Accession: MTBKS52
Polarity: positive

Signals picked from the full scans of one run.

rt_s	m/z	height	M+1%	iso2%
1053	508.484	7.8e1	-	-
1053	680.668	7.6e1	-	-
1053	802.790	5.2e1	-	-
1053	710.666	4.5e1	-	-
1053	530.839	3.5e1	-	-
1054	469.934	6.9e1	-	-
1054	553.541	8.7e1	-	-
1054	677.668	8.1e1	-	-
1054	585.474	4.0e1	-	-
1055	526.513	8.6e1	-	-
1055	686.652	8.3e1	-	-
1055	670.621	7.2e1	-	-
1055	512.501	7.0e1	-	-
1056	413.245	3.2e1	-	-
1057	654.645	5.6e1	-	-
1057	726.687	3.5e1	-	-
1058	802.777	5.5e1	-	-
1059	534.505	7.9e1	-	-
1059	1111.809	5.8e1	-	-
1059	560.512	7.3e1	-	-
1059	720.740	4.3e1	-	-
1060	688.691	7.8e1	-	-
1060	555.526	6.1e1	-	-
1060	1285.815	4.3e1	-	-
1060	656.598	6.0e1	-	-
1061	649.651	8.5e1	-	-
1061	586.529	6.5e1	-	-
1061	1144.779	6.2e1	-	-
1061	666.657	8.2e1	-	-
1061	613.531	5.3e1	-	-
1061	1421.658	4.2e1	-	-
1062	663.631	7.0e1	-	-
1062	570.576	5.1e1	-	-
1062	712.670	4.9e1	-	-
1062	687.669	4.6e1	-	-
1062	531.469	4.5e1	-	-
1062	1247.697	4.0e1	-	-
1062	1280.679	3.7e1	-	-
1062	431.953	3.5e1	-	-
1062	700.659	7.9e1	-	-
1062	535.501	5.6e1	-	-
1062	908.834	5.0e1	-	-
1063	597.592	8.9e1	-	-
1063	605.895	8.6e1	-	-
1063	605.577	8.8e1	-	-
1063	510.501	8.4e1	-	-
1063	532.478	7.5e1	-	-
1063	484.486	3.8e1	-	-
1063	627.521	3.5e1	-	-
1064	558.504	5.9e1	-	-
1064	598.618	5.7e1	-	-
1064	1142.692	3.2e1	-	-
1064	635.626	9.1e1	-	-
1065	583.600	6.5e1	-	-
1065	1210.726	4.4e1	-	-
1065	639.641	5.7e1	-	-
1066	614.568	8.0e1	-	-
1067	553.546	8.6e1	-	-
1071	165.989	4.0e1	-	-
1072	110.523	8.5e1	-	-
1072	241.883	3.6e1	-	-
1073	111.983	6.2e1	-	-
1073	109.020	4.4e1	-	-
1073	112.959	2.7e1	-	-
1074	183.981	6.1e1	-	-
1075	149.960	8.4e1	-	-
1075	111.972	5.9e1	-	-
1076	112.017	7.6e1	-	-
1076	148.474	2.7e1	-	-
1077	139.016	1.6e1	-	-
1078	249.396	4.5e1	-	-
1078	675.668	2.3e1	-	-
1079	461.788	1.6e1	-	-
1079	235.948	4.8e1	-	-
1079	109.021	3.2e1	-	-
1079	532.735	2.7e1	-	-
1079	558.714	2.1e1	-	-
1079	379.906	1.9e1	-	-
1080	236.946	8.5e1	-	-
1080	310.858	6.1e1	-	-
1080	112.021	5.0e1	-	-
1080	111.981	4.9e1	-	-
1080	307.844	2.3e1	-	-
1080	580.770	1.3e1	-	-
1080	114.969	4.2e1	-	-
1081	149.955	4.8e1	-	-
1081	133.971	3.7e1	-	-
1081	414.759	3.4e1	-	-
1081	237.943	1.1e1	-	-
1082	261.900	4.1e1	-	-
1082	111.966	2.9e1	-	-
1082	180.994	2.1e1	-	-
1083	112.017	6.3e1	-	-
1083	576.703	1.8e1	-	-
1084	142.965	8.2e1	-	-
1084	139.016	1.7e1	-	-
1085	139.974	7.3e1	-	-
1085	293.849	3.6e1	-	-
1086	183.987	2.2e1	-	-
1086	112.523	1.0e1	-	-
